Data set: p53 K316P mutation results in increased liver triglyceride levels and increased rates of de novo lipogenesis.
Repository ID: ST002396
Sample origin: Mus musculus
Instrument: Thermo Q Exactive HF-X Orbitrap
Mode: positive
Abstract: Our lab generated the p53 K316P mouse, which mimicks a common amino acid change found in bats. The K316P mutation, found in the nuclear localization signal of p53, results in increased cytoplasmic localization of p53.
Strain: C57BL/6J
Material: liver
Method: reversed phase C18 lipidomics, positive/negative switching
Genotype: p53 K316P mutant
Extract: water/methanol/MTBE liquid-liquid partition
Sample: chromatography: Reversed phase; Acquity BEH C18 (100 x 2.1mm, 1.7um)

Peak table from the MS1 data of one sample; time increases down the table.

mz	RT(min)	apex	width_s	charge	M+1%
675.535	14.03	2.3e7	5	-	-
930.847	14.03	1.1e7	5	-	-
523.472	14.05	2.5e7	8	-	-
863.751	14.08	2.7e7	10	1	56
958.874	14.08	7.4e6	11	-	-
956.866	14.10	2.4e7	18	-	-
894.703	14.10	1.6e7	16	-	-
263.237	14.10	1.4e7	12	-	-
1732.459	14.10	9.3e6	12	1	99
1759.479	14.12	8.8e6	15	-	-
525.467	14.12	8.4e6	8	-	-
1779.536	14.17	2.4e7	10	-	-
992.863	14.17	9.9e6	7	-	-
1777.522	14.17	9.7e6	5	1	141
1803.545	14.17	7.7e6	5	-	-
597.489	14.19	2.6e7	10	-	-
1499.416	14.19	2.0e7	5	1	113
957.867	14.19	1.8e7	18	-	-
943.718	14.19	9.6e6	5	-	-
953.760	14.21	2.3e7	8	1	71
647.503	14.21	1.0e7	8	-	-
902.732	14.21	9.1e6	10	-	-
535.473	14.21	8.1e6	5	-	-
891.740	14.24	2.7e7	5	1	67
369.352	14.24	2.6e7	7	-	-
959.807	14.24	2.2e7	11	1	59
808.740	14.24	1.4e7	7	1	39
679.566	14.24	1.3e7	7	-	-
930.845	14.24	1.2e7	8	1	41
894.754	14.24	9.8e6	11	-	-
368.425	14.24	7.7e6	10	-	-
868.743	14.24	4.0e6	7	-	-
615.535	14.26	2.2e7	8	1	35
537.489	14.26	1.5e7	5	-	-
1051.915	14.26	1.2e7	5	1	72
981.789	14.26	8.3e6	8	-	-
1741.525	14.26	7.2e6	7	1	137
867.836	14.26	6.7e6	8	-	-
980.862	14.26	6.4e6	8	-	-
972.748	14.26	6.0e6	5	-	-
1008.898	14.28	1.8e7	7	1	74
613.520	14.28	1.3e7	7	-	-
895.765	14.28	9.2e6	14	-	-
966.843	14.28	8.7e6	8	-	-
1785.501	14.28	7.7e6	10	-	-
1831.567	14.28	7.7e6	7	-	-
963.819	14.28	7.5e6	10	-	-
1810.506	14.28	5.6e6	7	1	139
919.716	14.30	2.7e7	7	-	-
242.284	14.30	2.5e7	14	-	-
1002.847	14.30	2.3e7	10	1	67
1780.545	14.30	2.1e7	14	1	82
313.274	14.30	1.7e7	38	-	-
1805.551	14.30	1.4e7	11	1	114
269.226	14.30	9.3e6	5	-	-
965.833	14.30	5.6e6	7	-	-
938.817	14.33	2.7e7	7	1	66
1756.542	14.33	2.2e7	4	-	-
339.289	14.33	2.0e7	18	-	-
866.833	14.33	9.7e6	7	-	-
831.741	14.37	2.5e7	10	1	75
1679.509	14.37	2.0e7	8	1	136
523.473	14.37	1.7e7	10	1	43
606.545	14.37	1.4e7	10	-	-
865.766	14.40	1.6e7	11	-	-
1783.569	14.40	1.5e7	16	-	-
263.237	14.40	1.4e7	9	-	-
985.897	14.40	1.1e7	19	-	-
905.814	14.40	9.7e6	10	-	-
265.253	14.42	6.6e6	15	-	-
796.739	14.44	9.5e6	11	-	-
527.484	14.44	7.6e6	11	-	-
1003.853	14.49	1.3e7	8	-	-
866.765	14.49	1.2e7	10	-	-
1711.482	14.49	7.2e6	9	-	-
921.729	14.51	1.9e7	15	-	-
984.896	14.51	1.5e7	20	-	-
955.776	14.51	1.2e7	4	1	70
1736.495	14.51	1.2e7	16	1	131
1762.512	14.51	1.1e7	18	1	85
677.551	14.51	5.2e6	9	-	-
1647.451	14.53	2.1e7	5	1	141
1646.448	14.53	1.2e7	5	-	-
929.760	14.53	8.9e6	8	1	63
656.568	14.53	8.7e6	7	-	-
1810.591	14.53	7.8e6	8	-	-
1011.916	14.53	7.7e6	8	-	-
1789.526	14.53	7.6e6	7	-	-
597.488	14.53	6.0e6	9	-	-
960.806	14.53	5.6e6	7	-	-
547.472	14.53	4.4e6	11	-	-
938.815	14.55	1.9e7	11	1	49
1724.496	14.55	9.4e6	5	-	-
1719.541	14.55	9.4e6	5	1	160
1745.556	14.55	9.2e6	8	1	130
623.504	14.55	8.2e6	14	-	-
242.284	14.58	2.7e7	12	1	24
651.535	14.58	2.5e7	11	1	48
537.488	14.58	2.3e7	7	1	40
871.770	14.58	2.0e7	8	-	-
1079.947	14.58	1.9e7	5	1	81
870.753	14.58	1.8e7	9	-	-
961.820	14.58	1.8e7	9	1	76
983.803	14.58	1.4e7	7	1	73
894.862	14.58	1.1e7	8	1	83
587.503	14.58	9.4e6	7	-	-
922.737	14.58	9.4e6	19	-	-
886.859	14.58	9.1e6	5	-	-
1751.515	14.58	9.0e6	5	-	-
841.723	14.58	9.0e6	5	-	-
933.865	14.58	7.0e6	9	-	-
869.699	14.58	6.6e6	8	-	-
561.489	14.58	6.5e6	8	-	-
1090.760	14.58	5.7e6	8	-	-
1022.911	14.58	5.0e6	7	-	-
820.741	14.58	4.7e6	5	-	-
920.774	14.60	1.8e7	9	1	56
919.770	14.60	1.7e7	7	-	-
847.757	14.60	1.6e7	14	-	-
810.756	14.60	1.5e7	7	1	69
368.425	14.60	8.6e6	14	-	-
948.803	14.60	8.5e6	11	-	-
964.831	14.60	7.0e6	11	1	76
1028.867	14.60	4.6e6	5	-	-
279.093	14.60	3.9e6	5	-	-
947.745	14.62	2.2e7	9	1	65
996.893	14.62	1.3e7	9	1	77
968.861	14.62	6.0e6	5	-	-
946.788	14.62	5.0e6	7	-	-
663.454	14.62	4.4e6	5	-	-
972.896	14.64	2.6e7	8	1	65
735.722	14.67	2.0e7	5	-	-
1723.468	14.67	1.1e7	5	-	-
841.766	14.71	1.9e7	12	1	63
867.781	14.71	1.2e7	12	1	51
265.253	14.71	8.5e6	10	-	-
833.759	14.73	1.2e7	8	1	55
1683.539	14.75	2.7e7	5	1	95
340.293	14.77	5.2e6	21	-	-
1714.512	14.79	2.0e7	8	1	118
1662.500	14.79	9.4e6	7	1	108
341.305	14.79	4.6e6	8	-	-
823.762	14.79	3.8e6	5	-	-
923.747	14.82	2.2e7	14	1	65
1766.539	14.82	2.1e7	10	1	114
940.834	14.82	1.9e7	7	1	60
973.899	14.82	1.5e7	12	-	-
920.862	14.82	1.2e7	14	-	-
681.582	14.82	8.9e6	12	1	52
1792.557	14.82	8.8e6	7	-	-
998.909	14.82	6.9e6	10	1	70
574.492	14.82	6.5e6	15	-	-
523.473	14.82	5.5e6	124	-	-
679.567	14.82	5.3e6	10	-	-
547.473	14.82	3.6e6	34	-	-
1795.481	14.84	2.1e7	5	1	149
938.821	14.84	2.1e7	15	1	40
986.909	14.84	1.4e7	14	1	76
949.761	14.84	1.2e7	9	1	52
871.716	14.84	9.2e6	12	1	78
1012.926	14.84	6.7e6	8	-	-
957.791	14.84	5.8e6	7	-	-
623.503	14.84	5.3e6	12	1	48
1819.577	14.84	4.6e6	8	1	64
758.569	14.84	3.5e6	10	-	-
983.810	14.84	3.4e6	7	-	-
563.504	14.86	1.3e7	8	1	36
1754.543	14.86	1.2e7	5	1	124
1749.589	14.86	9.8e6	5	1	114
920.771	14.86	9.4e6	16	-	-
1728.529	14.86	7.6e6	5	1	127
931.771	14.86	6.2e6	8	1	75
894.755	14.86	6.1e6	109	-	-
1775.601	14.86	5.2e6	7	1	120
951.821	14.86	4.8e6	10	-	-
1001.790	14.86	2.3e6	5	-	-
869.757	14.89	2.6e7	7	-	-
563.540	14.89	1.8e7	11	1	38
589.520	14.89	1.7e7	8	1	47
911.747	14.89	1.5e7	5	1	63
587.540	14.89	1.4e7	7	1	53
643.567	14.89	1.3e7	7	1	48
934.878	14.89	1.1e7	11	1	68
948.804	14.89	9.8e6	11	1	43
853.729	14.89	9.2e6	14	1	68
860.809	14.89	8.2e6	4	-	-
645.582	14.89	8.1e6	8	1	44
964.839	14.89	8.0e6	13	-	-
615.535	14.89	7.1e6	8	-	-
865.766	14.89	6.0e6	7	1	58
1780.558	14.89	5.8e6	5	1	131
937.764	14.89	5.1e6	5	1	90
946.786	14.89	4.1e6	18	-	-
989.850	14.89	3.9e6	7	-	-
1011.837	14.89	3.9e6	8	1	59
597.489	14.89	3.6e6	33	-	-
843.780	14.89	3.6e6	7	-	-
590.559	14.89	2.7e6	10	-	-
838.787	14.91	2.4e7	8	1	64
653.551	14.91	2.1e7	11	1	51
905.758	14.91	1.8e7	10	1	61
846.755	14.91	1.6e7	55	-	-
896.879	14.91	1.6e7	8	1	72
1738.512	14.91	1.5e7	5	1	88
985.820	14.91	1.3e7	10	1	73
561.525	14.91	1.2e7	7	1	52
968.866	14.91	9.0e6	12	1	74
537.524	14.91	8.6e6	8	-	-
1734.523	14.91	8.3e6	4	-	-
651.534	14.91	7.5e6	10	1	44
1032.897	14.91	6.1e6	8	-	-
966.847	14.91	5.5e6	13	-	-
947.799	14.91	5.4e6	11	-	-
914.888	14.91	4.7e6	8	-	-
839.747	14.91	4.0e6	5	-	-
844.743	14.91	3.8e6	10	1	60
537.489	14.91	3.6e6	15	-	-
810.600	14.91	3.2e6	5	-	-
496.445	14.91	3.1e6	10	-	-
782.569	14.91	3.1e6	8	-	-
993.868	14.91	2.7e6	5	-	-
1126.998	14.93	7.0e6	16	-	-
976.783	14.93	4.2e6	7	-	-
1501.416	14.93	4.2e6	9	1	117
901.725	14.93	3.7e6	9	-	-
1868.504	14.95	1.2e7	5	1	183
806.794	14.95	5.7e6	7	1	71
1794.579	14.95	5.3e6	5	-	-
811.755	14.95	4.9e6	5	-	-
786.602	14.95	3.1e6	10	-	-
951.777	14.98	2.7e7	13	1	71
1000.929	14.98	1.8e7	12	1	68
789.769	14.98	1.7e7	7	1	61
1014.944	14.98	1.4e7	15	1	73
780.781	14.98	1.1e7	7	-	-
1848.620	14.98	6.2e6	9	1	137
977.789	14.98	5.5e6	17	-	-
663.455	14.98	5.4e6	25	-	-
639.571	14.98	5.0e6	11	-	-
1026.941	14.98	4.7e6	17	-	-
247.242	14.98	4.6e6	7	-	-
1154.016	14.98	4.2e6	20	-	-
1822.604	15.00	1.4e7	9	1	113
1293.218	15.00	1.2e7	5	1	110
895.812	15.00	1.2e7	11	1	55
613.556	15.00	6.4e6	12	-	-
1764.605	15.00	6.1e6	8	-	-
785.735	15.00	5.0e6	12	-	-
1843.664	15.00	4.6e6	5	1	147
1817.648	15.02	1.6e7	9	1	130
1809.541	15.02	1.2e7	5	1	120
869.793	15.02	8.6e6	7	1	36
686.615	15.02	3.7e6	11	-	-
340.394	15.02	2.4e6	163	-	-
1796.589	15.04	2.5e7	11	1	120
861.790	15.04	1.2e7	5	-	-
1185.845	15.04	3.4e6	151	-	-
922.833	15.04	2.2e6	11	-	-
899.746	15.06	2.7e7	8	1	64
1739.603	15.06	2.5e7	5	1	104
962.911	15.06	2.1e7	9	1	71
1744.556	15.09	2.0e7	7	1	99
939.840	15.09	1.2e7	12	-	-
922.876	15.09	5.4e6	7	-	-
938.859	15.09	4.1e6	15	-	-
1100.979	15.09	3.7e6	15	-	-
884.881	15.09	3.4e6	5	-	-
282.279	15.09	2.5e6	11	-	-
1007.883	15.11	1.7e7	8	-	-
1943.526	15.11	1.3e7	5	1	138
912.843	15.11	9.1e6	8	-	-
1942.525	15.11	6.4e6	6	-	-
1153.010	15.11	5.6e6	19	-	-
1768.535	15.11	5.2e6	7	-	-
683.599	15.11	4.3e6	24	1	52
1127.997	15.11	4.0e6	6	-	-
1743.549	15.11	2.8e6	7	-	-
1179.028	15.11	2.1e6	12	-	-
877.731	15.13	1.3e7	28	-	-
383.367	15.13	1.2e7	7	1	27
886.826	15.13	8.3e6	13	-	-
1184.842	15.13	4.1e6	174	-	-
891.777	15.13	3.5e6	16	-	-
978.796	15.13	3.1e6	9	-	-
994.878	15.13	2.9e6	13	-	-
1040.960	15.13	2.7e6	7	-	-
929.758	15.13	2.6e6	13	-	-
923.744	15.13	2.5e6	13	-	-
978.850	15.13	2.5e6	13	-	-
820.740	15.13	2.5e6	90	-	-
1501.415	15.13	2.4e6	9	1	125
860.809	15.13	2.3e6	5	-	-
745.632	15.13	2.3e6	68	-	-
524.476	15.13	1.8e6	109	-	-
869.701	15.13	1.3e6	12	-	-
970.880	15.15	1.8e7	12	1	69
950.820	15.15	1.0e7	13	-	-
949.818	15.15	9.9e6	9	-	-
1032.898	15.15	6.8e6	11	-	-
1034.910	15.15	5.8e6	16	1	79
1882.556	15.15	5.0e6	5	1	159
985.822	15.15	4.9e6	5	-	-
687.603	15.15	4.5e6	5	-	-
1326.128	15.15	3.2e6	5	1	87
851.712	15.15	2.9e6	27	-	-
991.875	15.15	2.8e6	8	1	65
921.729	15.15	2.6e6	35	-	-
868.740	15.15	2.4e6	8	-	-
975.833	15.15	2.4e6	12	-	-
1451.994	15.15	2.3e6	42	-	-
1449.982	15.15	2.3e6	42	-	-
844.741	15.15	2.1e6	65	-	-
598.492	15.15	1.7e6	61	-	-
326.378	15.15	1.7e6	151	-	-
924.803	15.17	2.6e7	15	1	45
923.801	15.17	2.4e7	9	-	-
939.779	15.17	4.5e6	8	1	64
550.629	15.17	4.2e6	162	-	-
1133.967	15.17	3.5e6	9	1	64
623.504	15.17	3.4e6	37	1	41
831.743	15.17	2.3e6	9	1	69
965.794	15.17	2.3e6	7	-	-
616.575	15.17	1.5e6	9	-	-
836.808	15.20	2.5e7	7	1	57
862.825	15.20	2.3e7	8	1	61
841.763	15.20	2.0e7	7	1	64
867.778	15.20	1.5e7	8	1	57
1129.011	15.20	1.4e7	12	1	82
1102.995	15.20	9.2e6	9	1	72
888.844	15.20	8.6e6	8	1	73
647.597	15.20	7.3e6	11	1	49
819.781	15.20	7.1e6	7	1	50
878.734	15.20	6.8e6	25	-	-
845.797	15.20	5.5e6	7	1	61
893.795	15.20	4.1e6	8	-	-
618.555	15.20	3.9e6	11	-	-
651.535	15.20	3.6e6	16	-	-
829.728	15.20	3.5e6	12	1	55
240.232	15.20	3.3e6	21	-	-
893.702	15.20	3.0e6	36	1	73
823.760	15.20	2.4e6	68	-	-
1051.019	15.20	2.3e6	5	-	-
671.598	15.20	2.1e6	9	-	-
587.540	15.20	1.9e6	8	-	-
810.755	15.20	1.6e6	125	-	-
548.476	15.20	1.3e6	19	-	-
1008.895	15.22	2.7e7	16	1	72
593.551	15.22	2.3e7	7	1	43
591.571	15.22	1.2e7	12	1	42
589.520	15.22	4.2e6	13	1	44
681.583	15.22	3.6e6	11	1	47
913.765	15.22	3.0e6	7	-	-
561.524	15.22	2.8e6	7	-	-
768.708	15.22	2.4e6	138	-	-
976.835	15.22	2.4e6	16	-	-
1014.854	15.22	2.3e6	13	-	-
919.716	15.22	2.2e6	31	-	-
768.555	15.22	2.1e6	91	-	-
1536.444	15.22	1.8e6	7	-	-
808.584	15.22	1.5e6	134	-	-
564.507	15.22	1.5e6	17	-	-
852.716	15.22	1.5e6	25	-	-
679.567	15.22	1.3e6	12	-	-
1076.978	15.22	1.2e6	7	-	-
1020.895	15.22	1.2e6	5	-	-
866.818	15.24	1.7e7	7	1	59
898.894	15.24	9.3e6	5	1	55
987.836	15.24	8.2e6	19	1	74
895.715	15.24	6.6e6	36	1	58
617.587	15.24	3.9e6	11	1	40
815.747	15.24	3.3e6	5	-	-
673.616	15.24	2.2e6	7	-	-
1003.808	15.24	2.1e6	11	-	-
1159.981	15.24	2.1e6	13	1	78
709.614	15.24	2.0e6	12	-	-
1066.977	15.24	1.2e6	8	-	-
808.739	15.24	1.2e6	10	-	-
655.567	15.26	1.1e7	17	-	-
1155.027	15.26	9.4e6	15	1	90
1181.043	15.26	4.3e6	16	1	81
794.724	15.26	1.7e6	65	-	-
1158.035	15.26	1.3e6	7	-	-
1052.960	15.26	1.3e6	5	-	-
1028.958	15.29	9.8e6	11	1	74
495.441	15.29	9.6e6	146	-	-
1042.975	15.29	9.2e6	11	1	82
1957.577	15.29	4.8e6	5	1	147
967.871	15.29	3.6e6	16	-	-
615.571	15.29	3.4e6	15	-	-
901.729	15.29	2.8e6	40	-	-
1041.964	15.29	1.8e6	9	-	-
664.458	15.29	1.5e6	93	-	-
284.331	15.29	1.2e6	142	-	-
834.602	15.29	1.1e6	7	-	-
685.613	15.31	2.7e7	7	1	53
687.629	15.31	1.9e7	13	1	47
989.850	15.31	1.4e7	12	1	70
979.810	15.31	1.4e7	11	1	59
791.786	15.31	6.8e6	7	1	48
1005.822	15.31	4.2e6	13	1	61
